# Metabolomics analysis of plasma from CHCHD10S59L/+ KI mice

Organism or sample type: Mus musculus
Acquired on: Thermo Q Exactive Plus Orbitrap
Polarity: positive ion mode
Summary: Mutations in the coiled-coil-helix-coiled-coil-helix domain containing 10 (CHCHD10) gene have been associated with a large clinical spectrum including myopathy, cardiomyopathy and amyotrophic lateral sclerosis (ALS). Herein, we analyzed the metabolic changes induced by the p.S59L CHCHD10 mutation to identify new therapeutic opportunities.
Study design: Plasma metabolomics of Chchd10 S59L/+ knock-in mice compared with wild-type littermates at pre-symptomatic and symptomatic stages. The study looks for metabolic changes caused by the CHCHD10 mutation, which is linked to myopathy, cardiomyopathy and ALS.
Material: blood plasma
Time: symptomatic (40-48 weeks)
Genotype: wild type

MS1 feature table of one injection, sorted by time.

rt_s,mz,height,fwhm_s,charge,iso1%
73,72.045,1.3e6,1,-,-
73,369.183,1.2e6,3,-,-
73,86.061,1.2e6,2,-,-
73,593.599,1.1e6,2,-,-
73,174.136,1.1e6,2,-,-
73,496.422,1.0e6,2,-,-
73,452.375,9.5e5,2,-,-
73,161.096,8.4e5,7,-,-
73,180.175,7.0e5,2,-,-
73,249.170,1.5e6,3,-,-
73,438.396,1.1e6,2,-,-
73,133.065,1.0e6,5,-,-
73,180.139,9.8e5,3,-,-
73,715.585,1.1e6,2,-,-
73,392.244,9.8e5,3,-,-
73,281.907,8.8e5,2,-,-
73,85.102,8.0e5,3,-,-
73,194.162,6.3e5,2,-,-
74,199.189,1.7e6,3,-,-
74,126.092,1.1e6,4,-,-
74,65.039,1.1e6,3,-,-
74,132.081,8.1e5,4,-,-
74,370.333,2.0e6,3,-,-
74,353.270,1.9e6,3,-,-
74,354.338,1.8e6,3,-,-
74,367.213,1.7e6,11,-,-
74,71.086,1.7e6,5,-,-
74,80.050,1.5e6,4,-,-
74,535.521,1.5e6,3,-,-
74,368.317,1.5e6,3,-,-
74,112.076,1.3e6,3,-,-
74,100.113,1.2e6,3,-,-
74,356.317,1.2e6,3,-,-
74,191.180,1.1e6,7,-,-
74,657.507,1.1e6,2,-,-
74,151.076,1.1e6,8,-,-
74,667.600,1.0e6,2,-,-
74,71.085,1.0e6,2,-,-
74,366.228,8.7e5,3,-,-
74,168.102,6.5e5,2,-,-
74,86.061,2.0e6,2,-,-
74,368.244,1.8e6,5,-,-
74,432.239,1.7e6,2,-,-
74,151.148,1.5e6,8,-,-
74,366.302,1.3e6,4,-,-
74,121.065,1.2e6,13,-,-
74,211.133,1.0e6,5,-,-
74,195.175,9.8e5,5,-,-
74,187.153,9.0e5,3,-,-
74,282.898,6.7e5,3,-,-
74,585.522,2.0e6,2,-,-
74,351.254,1.8e6,2,-,-
74,110.097,1.8e6,3,-,-
74,165.164,1.7e6,6,-,-
74,511.521,1.7e6,3,-,-
74,367.249,1.7e6,4,-,-
74,211.145,1.6e6,3,-,-
74,201.168,1.4e6,4,-,-
74,124.121,1.0e6,2,-,-
74,144.139,7.7e5,3,-,-
74,150.136,7.5e5,3,-,-
75,100.076,2.1e6,2,-,-
75,179.180,1.1e6,5,-,-
75,59.036,9.9e5,3,-,-
75,559.521,9.6e5,2,-,-
75,328.286,1.8e6,4,-,-
75,308.296,1.5e6,5,-,-
75,281.240,1.4e6,3,-,-
75,111.117,1.3e6,4,-,-
75,106.066,1.1e6,2,-,-
75,209.137,1.1e6,3,-,-
75,266.249,9.5e5,2,-,-
75,71.050,2.0e6,4,-,-
75,322.275,1.2e6,3,-,-
75,397.296,1.1e6,3,-,-
75,192.069,7.3e5,2,-,-
75,149.024,7.1e5,1,-,-
75,238.217,6.6e5,3,-,-
75,512.417,1.8e6,3,-,-
75,167.143,1.5e6,6,-,-
75,224.202,1.4e6,6,-,-
75,219.211,1.0e6,5,-,-
76,253.253,2.0e6,3,-,-
76,310.275,1.7e6,3,-,-
76,306.243,1.2e6,5,-,-
76,72.285,1.0e6,2,-,-
76,336.312,9.7e5,2,-,-
76,141.128,2.1e6,5,-,-
76,179.144,1.9e6,8,-,-
76,319.285,1.8e6,3,-,-
76,254.103,1.4e6,3,-,-
76,271.228,1.3e6,3,-,-
76,408.370,1.1e6,3,-,-
76,327.302,1.0e6,3,-,-
76,129.070,5.9e5,6,-,-
76,207.058,1.9e6,3,-,-
76,373.202,1.2e6,9,-,-
76,316.225,1.1e6,2,-,-
76,348.254,9.2e5,5,-,-
76,308.259,7.2e5,3,-,-
